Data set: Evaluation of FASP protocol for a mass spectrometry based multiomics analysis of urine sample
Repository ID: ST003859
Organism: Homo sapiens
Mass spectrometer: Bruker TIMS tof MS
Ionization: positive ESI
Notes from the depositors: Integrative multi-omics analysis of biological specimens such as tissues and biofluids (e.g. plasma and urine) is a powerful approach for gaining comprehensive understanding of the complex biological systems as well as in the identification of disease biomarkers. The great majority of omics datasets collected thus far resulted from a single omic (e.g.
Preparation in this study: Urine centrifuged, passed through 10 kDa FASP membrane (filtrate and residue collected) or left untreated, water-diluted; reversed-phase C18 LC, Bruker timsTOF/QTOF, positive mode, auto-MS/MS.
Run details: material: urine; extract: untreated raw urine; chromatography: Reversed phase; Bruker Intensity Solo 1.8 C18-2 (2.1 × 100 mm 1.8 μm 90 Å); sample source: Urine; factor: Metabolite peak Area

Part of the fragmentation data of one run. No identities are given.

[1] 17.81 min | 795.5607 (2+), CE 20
strong (>30%): 808.5706 782.5544 780.5410 184.0706 146.9795
medium (5-30%): 810.5830 809.5776 806.5536 783.5576 781.5446

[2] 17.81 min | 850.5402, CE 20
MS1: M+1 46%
strong (>30%): 850.5397 848.5272 782.5549 781.5480 780.5406 599.4869 597.4757 577.5095 146.9810
medium (5-30%): 721.4702

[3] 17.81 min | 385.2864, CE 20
strong (>30%): 385.2875 98.9852
medium (5-30%): 338.3344 264.2988 124.9987 43.0548 40.9602
weak (<5%): 153.2170 125.0723 108.3510

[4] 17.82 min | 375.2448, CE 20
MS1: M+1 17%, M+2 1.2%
strong (>30%): 375.2443
weak (<5%): 296.1202 202.2327 168.0374 165.0430 127.0576 116.9575 108.8752 69.0977 45.0354

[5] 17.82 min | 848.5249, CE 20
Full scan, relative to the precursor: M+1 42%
strong (>30%): 848.5272 782.5557 781.5413 780.5394 599.4919 597.4749 146.9804
medium (5-30%): 722.4732 721.4633 575.4983

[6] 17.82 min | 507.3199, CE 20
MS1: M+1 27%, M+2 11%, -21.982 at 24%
strong (>30%): 507.3214
medium (5-30%): 467.0152 421.2127 219.2058 198.1826 148.9385 45.0320
weak (<5%): 134.0955 127.0523 113.1375

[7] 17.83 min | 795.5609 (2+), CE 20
strong (>30%): 809.5707 808.5686 782.5535 781.5424 780.5390 184.0703 146.9793
medium (5-30%): 807.5572 797.5179 783.5552

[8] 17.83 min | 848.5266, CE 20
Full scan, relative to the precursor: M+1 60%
strong (>30%): 848.5283 782.5497 781.5460 780.5396 599.4855 597.4751 146.9794
medium (5-30%): 721.4648 598.4799 184.0694

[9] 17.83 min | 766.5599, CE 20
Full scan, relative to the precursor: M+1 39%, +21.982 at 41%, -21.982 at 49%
strong (>30%): 766.5624 758.5499 184.0707 146.9772
medium (5-30%): 549.4783 480.3395 415.0386 217.0793 185.0717 165.0090

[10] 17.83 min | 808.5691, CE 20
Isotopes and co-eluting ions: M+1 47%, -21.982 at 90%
strong (>30%): 808.5685 184.0705 146.9795
medium (5-30%): 806.5524 782.5553 780.5411 626.5740 626.5110 625.5068 603.5251

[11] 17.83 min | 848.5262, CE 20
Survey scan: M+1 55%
strong (>30%): 848.5269 782.5515 781.5410 780.5394 721.4586 598.4739 597.4749 577.5112 575.4955 146.9791

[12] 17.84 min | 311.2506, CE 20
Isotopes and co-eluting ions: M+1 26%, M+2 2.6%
strong (>30%): 311.2504 45.0328 44.9797
medium (5-30%): 286.8948 215.8149 203.2352 141.8599 107.9326 66.9408 61.0677

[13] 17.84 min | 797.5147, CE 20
strong (>30%): 184.0700 146.9801
medium (5-30%): 797.5225 783.5570 782.5490 781.5365 780.5411 760.5707 758.5475 162.9540

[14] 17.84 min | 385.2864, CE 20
strong (>30%): 385.2855
medium (5-30%): 70.0649
weak (<5%): 264.2907 100.1899 88.1381 75.4566 71.2039 68.6204 67.2988 61.0186

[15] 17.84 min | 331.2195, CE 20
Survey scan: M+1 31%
strong (>30%): 331.2173 130.0726 40.9603
medium (5-30%): 328.8836 307.8369 297.7128 276.1620 230.8476 117.9932 63.9932

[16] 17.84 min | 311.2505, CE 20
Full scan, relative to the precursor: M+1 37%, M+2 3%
strong (>30%): 311.2508 61.0385 43.0534
medium (5-30%): 175.0693 167.8765 160.7967 107.9636 91.0148 54.9398 46.9421

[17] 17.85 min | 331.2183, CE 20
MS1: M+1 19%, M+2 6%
strong (>30%): 331.2213 45.0325
medium (5-30%): 178.0767 162.1408 156.9790 152.9525 116.8895 105.9173 90.0368 72.0019

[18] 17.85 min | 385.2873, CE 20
strong (>30%): 385.2851
medium (5-30%): 266.2619 227.1253 184.0708 58.0631
weak (<5%): 264.9478 192.8493 176.9020 156.9928 62.8890

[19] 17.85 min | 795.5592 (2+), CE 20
strong (>30%): 808.5692 783.5599 782.5543 781.5427 780.5396 184.0705 146.9795
medium (5-30%): 810.5919 809.5737 806.5484

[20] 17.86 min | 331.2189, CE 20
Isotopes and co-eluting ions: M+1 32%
strong (>30%): 331.2202 57.0700
medium (5-30%): 245.8661 156.9948 150.0411 144.9315 143.9756 112.1000 97.8843 50.9437

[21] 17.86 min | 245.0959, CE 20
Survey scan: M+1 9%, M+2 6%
strong (>30%): 58.0647 57.0676
medium (5-30%): 240.7814 202.0759 180.9533 138.9509 74.9278

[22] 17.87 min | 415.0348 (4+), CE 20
strong (>30%): 417.0361 415.0372 271.1540 184.0725 116.0503 60.0805 59.9879 57.0704 45.0342 43.0531

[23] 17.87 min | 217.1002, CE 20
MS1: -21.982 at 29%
strong (>30%): 145.0865 116.0603
medium (5-30%): 211.0185 165.7956 112.0567 105.1004 80.9826

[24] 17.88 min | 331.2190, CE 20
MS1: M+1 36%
strong (>30%): 331.2197 322.2364 296.3476 121.8902 60.0294

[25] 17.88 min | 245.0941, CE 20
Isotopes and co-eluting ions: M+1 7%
strong (>30%): 245.0953 58.0633
medium (5-30%): 205.7570

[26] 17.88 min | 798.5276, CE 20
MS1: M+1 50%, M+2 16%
strong (>30%): 184.0704
medium (5-30%): 798.5251 796.5183 783.5595 781.5438 780.5434 758.5610 185.0755 146.9790 86.0961

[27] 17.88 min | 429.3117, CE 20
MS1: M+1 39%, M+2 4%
strong (>30%): 429.3118
medium (5-30%): 311.2858 270.0602 266.1589 226.9476 222.1835
weak (<5%): 221.1980 207.9429 204.2605 161.1237

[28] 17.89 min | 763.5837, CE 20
strong (>30%): 761.5769 184.0708
medium (5-30%): 186.0748 185.0727 124.9970

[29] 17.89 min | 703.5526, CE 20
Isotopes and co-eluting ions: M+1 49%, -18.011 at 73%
strong (>30%): 703.5529 701.5389 335.2142 333.1977
medium (5-30%): 336.2181 334.2030 184.0712
weak (<5%): 701.5692 503.4620 185.0739

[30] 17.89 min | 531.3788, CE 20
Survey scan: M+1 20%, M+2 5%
strong (>30%): 531.3782
medium (5-30%): 375.1896 364.0495 335.1583
weak (<5%): 355.2794 256.8093 250.9592 193.1179 181.1775 120.9376

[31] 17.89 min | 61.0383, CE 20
strong (>30%): 45.8735

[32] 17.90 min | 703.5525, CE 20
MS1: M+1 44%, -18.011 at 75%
strong (>30%): 703.5532 701.5387 335.2133
medium (5-30%): 336.2166 334.2060 333.1984 184.0699 124.9974 104.1039
weak (<5%): 81.0678

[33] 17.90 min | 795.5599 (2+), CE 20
strong (>30%): 808.5731 783.5582 782.5536 780.5413 184.0703 146.9796
medium (5-30%): 810.5765 809.5707 781.5408 626.5113

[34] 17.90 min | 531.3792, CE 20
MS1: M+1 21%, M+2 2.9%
strong (>30%): 531.3798
medium (5-30%): 253.1421 153.0500 58.0626
weak (<5%): 467.4059 351.2313 175.0693 132.1768 69.8943 45.0322

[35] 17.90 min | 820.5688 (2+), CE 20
strong (>30%): 835.6619 834.5917 822.5820 818.5949 818.5620 809.5703 808.5696 806.5555 654.5987 146.9788

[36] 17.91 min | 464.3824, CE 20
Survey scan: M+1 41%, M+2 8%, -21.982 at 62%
strong (>30%): 464.3821
weak (<5%): 424.3541 377.1919 193.1964 57.0690

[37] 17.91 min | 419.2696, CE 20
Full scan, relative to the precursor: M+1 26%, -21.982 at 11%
strong (>30%): 419.2694
medium (5-30%): 62.0492
weak (<5%): 313.1207 293.1286 205.1754 173.1216 112.0602 91.0192 83.0104 40.0284

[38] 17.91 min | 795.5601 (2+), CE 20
strong (>30%): 808.5684 782.5541 781.5424 780.5389 184.0703 146.9796
medium (5-30%): 809.5746 806.5547 783.5611 625.5089

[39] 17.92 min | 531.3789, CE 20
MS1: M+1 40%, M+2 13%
strong (>30%): 531.3786
medium (5-30%): 268.2944
weak (<5%): 481.8080 261.7290 216.2238 150.8797 143.9360 119.9682 100.8549 43.0546

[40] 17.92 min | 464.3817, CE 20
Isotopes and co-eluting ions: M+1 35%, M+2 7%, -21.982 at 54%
strong (>30%): 464.3826
weak (<5%): 448.4410 378.1920 343.7243 328.1204 316.0730 283.1712 187.1452 171.1319 46.0642

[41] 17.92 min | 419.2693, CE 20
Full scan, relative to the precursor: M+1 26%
strong (>30%): 419.2697
weak (<5%): 288.7613 282.8889 276.8781 213.9326 203.1299 160.1095 157.0421 112.0471 70.9786

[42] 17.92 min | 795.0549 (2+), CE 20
strong (>30%): 808.5704 782.5564 781.5410 780.5378 184.0705 146.9792
medium (5-30%): 810.5806 809.5724 806.5554 599.4906

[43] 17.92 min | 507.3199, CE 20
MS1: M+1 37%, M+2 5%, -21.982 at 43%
strong (>30%): 507.3221
medium (5-30%): 421.2126 403.2387 381.1835 370.0862 283.1711 209.0983
weak (<5%): 148.8325 116.0245 88.0909

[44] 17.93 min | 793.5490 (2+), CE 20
strong (>30%): 808.5726 782.5543 780.5372 184.0702 146.9790
medium (5-30%): 810.5833 809.5756 806.5539 781.5414 597.4781

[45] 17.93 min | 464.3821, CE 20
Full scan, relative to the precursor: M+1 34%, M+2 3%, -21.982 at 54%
strong (>30%): 464.3818
weak (<5%): 447.2901 397.2870 370.1185 323.1768 161.0418 142.0564 127.0345 81.0323 57.0710

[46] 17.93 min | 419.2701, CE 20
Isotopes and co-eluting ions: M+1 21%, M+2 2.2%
strong (>30%): 419.2690
weak (<5%): 293.1307 259.8609 259.0786 232.1101 159.9707 85.0989 70.9482 50.9683 40.9623

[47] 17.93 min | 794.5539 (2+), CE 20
strong (>30%): 808.5756 806.5531 796.5122 782.5541 781.5455 780.5413 184.0700 146.9796
medium (5-30%): 809.5776 599.4899

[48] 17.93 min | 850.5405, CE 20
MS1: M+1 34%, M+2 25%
strong (>30%): 850.5419 848.5237 782.5573 780.5428 600.4915 599.4981 598.4842 597.4786 146.9786 86.0955

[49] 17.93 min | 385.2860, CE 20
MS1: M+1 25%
strong (>30%): 385.2858
medium (5-30%): 281.2465 220.1682 174.1390
weak (<5%): 317.3598 138.0520 134.1210 69.0873 55.9804 55.0809

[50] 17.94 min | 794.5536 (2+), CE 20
strong (>30%): 809.5782 808.5705 796.5137 782.5559 781.5415 780.5401 184.0694 146.9791
medium (5-30%): 806.5549 597.4797

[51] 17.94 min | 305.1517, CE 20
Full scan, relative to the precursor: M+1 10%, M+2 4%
strong (>30%): 305.1511 58.0636
medium (5-30%): 213.2389 212.2419 104.0283 59.0678 51.0214
weak (<5%): 197.1696 72.8875 66.8997

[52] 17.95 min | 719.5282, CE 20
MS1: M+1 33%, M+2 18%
strong (>30%): 719.5251 717.5150 351.2089 184.0717
medium (5-30%): 717.5744 354.2292 350.1971 265.1350 255.1473 175.1465

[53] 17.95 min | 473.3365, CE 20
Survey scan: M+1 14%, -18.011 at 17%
strong (>30%): 473.3365
medium (5-30%): 386.9308 178.1288 176.1464 164.9164
weak (<5%): 263.7416 263.3232 166.8984 74.9767 61.9552

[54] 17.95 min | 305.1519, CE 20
strong (>30%): 305.1548 212.2313
medium (5-30%): 247.1711 244.2255 91.0520 58.0630
weak (<5%): 261.8841 78.0674 71.7993 62.9289

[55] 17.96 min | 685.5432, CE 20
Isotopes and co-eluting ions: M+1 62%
strong (>30%): 685.5402 317.2023
medium (5-30%): 319.2200 318.2060
weak (<5%): 318.1864 231.2064 184.0682 135.1129 119.0811 107.0832

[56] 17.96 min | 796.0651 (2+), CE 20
strong (>30%): 808.5707 782.5530 781.5416 780.5400 184.0706 146.9788
medium (5-30%): 809.5721 798.5267 783.5631 575.4954

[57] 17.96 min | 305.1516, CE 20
strong (>30%): 305.1522 213.2368
medium (5-30%): 225.0819 212.2328 189.0721 137.0917 73.0269 62.9816 58.0630 43.0537

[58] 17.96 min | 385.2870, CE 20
strong (>30%): 385.2856 57.0692
medium (5-30%): 369.3250 264.2630 262.2450 236.1952 223.1991
weak (<5%): 48.8477 44.8889 43.1516

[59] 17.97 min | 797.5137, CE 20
strong (>30%): 782.5538 184.0714 146.9791
medium (5-30%): 786.5906 783.5564 781.5391 780.5405 759.5584 758.5532 652.5914

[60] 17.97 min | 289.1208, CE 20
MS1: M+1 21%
strong (>30%): 277.7733 252.9901 238.0624 206.1518 204.1662 147.9901 131.9781 124.0654 106.8560 84.0579

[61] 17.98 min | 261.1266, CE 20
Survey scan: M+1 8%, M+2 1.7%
strong (>30%): 261.1289
weak (<5%): 227.9292 213.9878 136.1674 52.0467

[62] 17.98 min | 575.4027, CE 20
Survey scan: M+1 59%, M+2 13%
strong (>30%): 575.4042
medium (5-30%): 364.3066 248.2060
weak (<5%): 503.4663 280.7175 185.0504 101.1250 98.0959 86.9734 49.9168

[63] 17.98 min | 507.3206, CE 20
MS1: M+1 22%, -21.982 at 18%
strong (>30%): 507.3250
medium (5-30%): 408.3515 335.1376 195.1199
weak (<5%): 139.1400 124.0181 120.8409 100.8643 51.0155 47.9837

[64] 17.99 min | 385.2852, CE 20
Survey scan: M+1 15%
strong (>30%): 385.2861
medium (5-30%): 324.3223 264.2615 262.2659 247.2386 184.0686 45.0333
weak (<5%): 118.9272 89.8877 46.0067

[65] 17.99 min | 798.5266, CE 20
strong (>30%): 796.5112 184.0697 146.9795
medium (5-30%): 798.5308 784.5605 783.5480 782.5508 780.5406 162.9534 86.0953

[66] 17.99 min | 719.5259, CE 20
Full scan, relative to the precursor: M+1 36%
strong (>30%): 719.5303 717.5132 353.2245 349.2279 180.1005 55.0538
medium (5-30%): 717.5621 417.2539 347.2526 162.1326

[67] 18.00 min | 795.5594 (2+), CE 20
strong (>30%): 809.5709 808.5712 782.5526 780.5399 184.0697 146.9798
medium (5-30%): 811.5850 806.5476 798.5268 781.5396

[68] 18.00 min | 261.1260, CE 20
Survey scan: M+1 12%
strong (>30%): 261.1276
weak (<5%): 203.9013 196.8665 96.0642

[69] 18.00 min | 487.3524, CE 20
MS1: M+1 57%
strong (>30%): 487.3535
medium (5-30%): 442.3973 425.3896 315.1718 178.1118 158.1313 40.9594
weak (<5%): 225.0719 89.0654 46.0641

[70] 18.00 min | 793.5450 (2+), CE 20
strong (>30%): 808.5685 782.5527 781.5427 780.5392 184.0711 146.9794
medium (5-30%): 806.5532 796.5131 783.5555 577.5099

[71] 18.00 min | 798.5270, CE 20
strong (>30%): 184.0701
medium (5-30%): 798.5278 796.5082 783.5565 782.5565 780.5327 758.5549 184.0927 162.9544 146.9786

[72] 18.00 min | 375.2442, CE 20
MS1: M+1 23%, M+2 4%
strong (>30%): 375.2443
weak (<5%): 331.7188 317.2289 237.7521 217.0818 127.0331 121.0898 77.9369 45.0340 44.0170

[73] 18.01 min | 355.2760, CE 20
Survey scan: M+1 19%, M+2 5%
strong (>30%): 355.2765
medium (5-30%): 321.3077 131.0678
weak (<5%): 319.6852 231.2825 183.0759 150.0622 124.8983 112.8956 93.0685

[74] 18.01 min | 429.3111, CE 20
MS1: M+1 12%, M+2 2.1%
strong (>30%): 429.3122
medium (5-30%): 306.2474 158.9621 46.0635 43.0392
weak (<5%): 173.8072 120.8616 112.0551 87.0672 56.9512

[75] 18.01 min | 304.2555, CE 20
strong (>30%): 212.2308 159.0259 91.0529 71.0842
medium (5-30%): 137.1486 136.1546 130.4532 129.5589 114.4150 86.5912

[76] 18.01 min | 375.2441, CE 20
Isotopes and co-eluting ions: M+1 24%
strong (>30%): 375.2441
weak (<5%): 224.1296 204.9665 204.0045 180.2288 171.0764 150.0006 128.1459 50.9885 45.0332

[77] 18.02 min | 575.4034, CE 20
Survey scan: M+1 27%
strong (>30%): 575.4041 464.3875
medium (5-30%): 507.1768 455.3265 407.2659 336.2583
weak (<5%): 108.8785 83.9512 62.0443 59.0193

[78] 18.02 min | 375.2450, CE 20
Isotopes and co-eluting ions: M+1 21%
strong (>30%): 375.2443
weak (<5%): 294.0985 262.0335 249.1076 211.0315 112.0068 105.9691 80.8808 75.9489 69.0559

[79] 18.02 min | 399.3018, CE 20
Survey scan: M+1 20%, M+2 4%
strong (>30%): 399.3018
medium (5-30%): 57.0676 47.0747
weak (<5%): 363.0569 338.3018 297.2762 264.2631 184.0701 177.1657 95.0838

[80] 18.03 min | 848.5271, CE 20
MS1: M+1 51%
strong (>30%): 848.5309 782.5585 780.5374 721.4623 599.4929 598.4816 597.4726 146.9802
medium (5-30%): 781.5447 133.1052

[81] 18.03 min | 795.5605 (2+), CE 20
strong (>30%): 809.6401 809.5739 808.5691 806.5536 783.5618 782.5521 781.5441 780.5397 184.0712 146.9783

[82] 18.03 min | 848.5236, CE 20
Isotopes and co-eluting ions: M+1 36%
strong (>30%): 848.5175 782.5523 780.5359 721.4671 597.4732 146.9798
medium (5-30%): 846.8404 723.4829 600.4850 599.4846

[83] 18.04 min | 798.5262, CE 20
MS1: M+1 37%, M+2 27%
strong (>30%): 796.5112 184.0697 146.9789
medium (5-30%): 798.5236 796.6060 783.5557 782.5530 780.5428 599.4938 40.9604

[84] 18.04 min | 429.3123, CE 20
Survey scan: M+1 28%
strong (>30%): 429.3119
medium (5-30%): 323.1398 320.1920 266.0952 175.1417 161.0038 160.0046 57.0687
weak (<5%): 165.0850 54.0037

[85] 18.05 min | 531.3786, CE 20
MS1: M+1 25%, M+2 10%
strong (>30%): 531.3810
medium (5-30%): 471.2639 464.3852 45.0334
weak (<5%): 227.9577 198.8385 146.0234 117.9778 116.9626 113.8407

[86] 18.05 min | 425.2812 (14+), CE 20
strong (>30%): 427.2989 427.2329 425.2782 99.0803 46.0674 45.0337
medium (5-30%): 239.1457 154.1560 57.0697 55.0168

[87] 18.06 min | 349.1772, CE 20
strong (>30%): 349.1770
medium (5-30%): 324.9733 123.1131 115.0513 72.9355 45.0324
weak (<5%): 81.2260 75.7736 75.2628 72.3437

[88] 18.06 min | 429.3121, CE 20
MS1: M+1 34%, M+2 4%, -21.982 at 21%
strong (>30%): 429.3127
medium (5-30%): 326.3067 325.3036
weak (<5%): 372.1621 368.1479 114.0253 80.9373 79.0928 64.8915 49.9879

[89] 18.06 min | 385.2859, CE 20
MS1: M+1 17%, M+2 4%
strong (>30%): 385.2849
medium (5-30%): 338.3365 205.1958 195.1717 184.0684
weak (<5%): 303.2927 301.1778 215.8680 168.9310 41.0147

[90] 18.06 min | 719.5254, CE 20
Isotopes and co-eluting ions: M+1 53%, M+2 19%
strong (>30%): 719.5246 717.5623 717.5160
medium (5-30%): 354.2263 353.2273 351.2351 349.2269 248.0618 185.0756 184.0723

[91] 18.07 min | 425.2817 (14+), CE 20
strong (>30%): 425.2801
medium (5-30%): 449.2867 428.2474 427.3022 73.0270 71.0844 60.0780 57.0711 55.0520 41.0378

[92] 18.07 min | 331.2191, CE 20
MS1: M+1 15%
strong (>30%): 331.2203 44.0503
medium (5-30%): 277.7733 259.8609 251.2431 225.8010 105.1294 59.9892 57.0746 43.9586

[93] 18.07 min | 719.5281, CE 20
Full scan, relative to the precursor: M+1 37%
strong (>30%): 719.5261 717.5145
medium (5-30%): 717.5686 672.5455 353.2256 351.2094 349.2272 287.0253 184.0704 61.0825

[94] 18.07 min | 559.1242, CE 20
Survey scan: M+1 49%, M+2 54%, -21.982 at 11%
strong (>30%): 559.1232
medium (5-30%): 557.4387 173.1301 136.1162 75.0450
weak (<5%): 247.2432 230.7426 218.1463 83.0121 61.0800

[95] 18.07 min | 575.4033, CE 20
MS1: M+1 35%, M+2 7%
strong (>30%): 575.4055
medium (5-30%): 573.4290 442.3113 439.3113 368.3658 299.2737 247.2058 227.1234 45.0311 40.9609

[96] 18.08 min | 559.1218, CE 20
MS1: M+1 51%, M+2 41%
strong (>30%): 559.1241
medium (5-30%): 557.4406 446.0609 357.0722 308.2514 294.1083 59.0482
weak (<5%): 226.9668 75.1075 55.9052

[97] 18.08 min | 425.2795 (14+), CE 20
strong (>30%): 427.3004 427.2365 425.2837 152.1391 71.0835
medium (5-30%): 427.0254 365.1887 301.1341 280.3225 239.1478

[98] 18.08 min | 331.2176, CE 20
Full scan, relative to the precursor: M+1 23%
strong (>30%): 331.2164 240.2651 147.0793 58.0647
medium (5-30%): 170.2061 166.9349 124.0794 94.9827 65.9466 63.0387

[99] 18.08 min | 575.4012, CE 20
strong (>30%): 575.4037
medium (5-30%): 556.3350 479.2857 464.3782 355.1284 295.1282 265.2452 184.0725 136.0445 133.9113

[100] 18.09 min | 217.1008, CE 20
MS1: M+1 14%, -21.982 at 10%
strong (>30%): 217.0982 200.1838 194.8297 177.0547 151.9434 149.0320 131.0805 115.1154 70.0442

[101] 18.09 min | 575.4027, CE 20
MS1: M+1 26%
strong (>30%): 575.4054
medium (5-30%): 469.3452 465.3869 464.3817 425.3899 354.1546 239.0164 43.0524 40.9607
weak (<5%): 383.3277

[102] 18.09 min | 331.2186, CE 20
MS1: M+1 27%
strong (>30%): 331.2158
medium (5-30%): 236.9678 131.0050 125.9880 116.8657 91.0628 91.0509 88.9070 71.0422 51.0245

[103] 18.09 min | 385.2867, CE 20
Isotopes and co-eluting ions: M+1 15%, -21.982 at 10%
strong (>30%): 385.2862 44.0139 41.0384
medium (5-30%): 166.0593
weak (<5%): 176.9668 139.9643 79.9098 69.9351 56.0086 42.9372

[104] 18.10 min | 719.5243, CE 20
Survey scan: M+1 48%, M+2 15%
strong (>30%): 719.5295 717.5678 717.5411 717.5095 349.1939 59.0578
medium (5-30%): 421.2095 369.3427 350.2295 40.9613

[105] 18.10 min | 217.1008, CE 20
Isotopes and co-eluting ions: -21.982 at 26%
strong (>30%): 217.1012 41.0436
medium (5-30%): 146.8870 146.0500 120.0233 112.1499 105.9562 101.8835 88.0555 59.9624

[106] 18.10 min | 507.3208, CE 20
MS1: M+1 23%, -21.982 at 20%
strong (>30%): 507.3200
medium (5-30%): 505.3054 505.1518 505.1223 311.2939 95.0919
weak (<5%): 133.0166 91.0568 59.9709 55.9898

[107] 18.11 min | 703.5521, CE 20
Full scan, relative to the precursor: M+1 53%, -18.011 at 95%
strong (>30%): 703.5507 335.2138
medium (5-30%): 701.5358 336.2160 334.2029 333.1985 184.0703
weak (<5%): 317.2030 161.1285 133.0965

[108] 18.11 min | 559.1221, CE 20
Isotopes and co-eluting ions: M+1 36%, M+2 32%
strong (>30%): 559.1224
medium (5-30%): 363.1506 277.2083
weak (<5%): 557.5142 557.4206 409.2062 409.1583 375.3182 359.0646 140.9628

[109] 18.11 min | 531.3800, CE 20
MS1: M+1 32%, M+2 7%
strong (>30%): 531.3771
medium (5-30%): 453.9897 45.0331
weak (<5%): 464.3782 363.7612 289.3171 265.8696 126.9531 91.0808 73.9028

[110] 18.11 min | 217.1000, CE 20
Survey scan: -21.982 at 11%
strong (>30%): 199.1954 142.9872 115.9500 74.8815 69.9364 67.0231

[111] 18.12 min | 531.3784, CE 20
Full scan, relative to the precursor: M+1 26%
strong (>30%): 531.3777
medium (5-30%): 464.3842
weak (<5%): 465.3823 381.7300 233.0450 226.9491 225.7514 211.0002 187.0162 124.9774

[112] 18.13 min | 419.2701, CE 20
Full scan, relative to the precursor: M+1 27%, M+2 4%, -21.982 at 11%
strong (>30%): 419.2703
weak (<5%): 317.2480 304.3116 237.9218 175.9563 159.1091 150.0260 132.9296 83.9052 71.9272

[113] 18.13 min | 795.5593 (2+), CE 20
strong (>30%): 808.5699 782.5533 780.5385 184.0708 146.9787
medium (5-30%): 809.5699 807.5558 806.5544 784.5614 783.5589

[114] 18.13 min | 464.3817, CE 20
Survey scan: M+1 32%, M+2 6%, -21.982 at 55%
strong (>30%): 464.3822
weak (<5%): 423.1476 283.1722 193.1160 177.1128 176.9882 156.1354 128.0498 45.0323 43.0538

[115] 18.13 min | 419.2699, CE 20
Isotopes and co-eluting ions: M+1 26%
strong (>30%): 419.2706
medium (5-30%): 172.1100
weak (<5%): 405.4949 382.0181 353.2650 293.1334 281.2051 61.9850 58.0022 47.9010

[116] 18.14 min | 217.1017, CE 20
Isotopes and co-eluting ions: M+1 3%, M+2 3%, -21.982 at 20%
strong (>30%): 217.1008 49.0202
medium (5-30%): 198.9936 185.8616 140.8714 105.9982 76.0722 70.0298 68.9489 49.9524

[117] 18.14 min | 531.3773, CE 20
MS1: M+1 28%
strong (>30%): 531.3793
medium (5-30%): 464.3761 46.0682 43.0538
weak (<5%): 513.3115 442.4103 157.1209 128.0179 82.0269 44.9647

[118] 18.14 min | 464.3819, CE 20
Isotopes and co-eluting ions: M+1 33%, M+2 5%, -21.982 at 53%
strong (>30%): 464.3819
weak (<5%): 449.2743 425.2989 423.1467 391.0352 349.8376 276.1207 258.9372 171.1326 111.0376
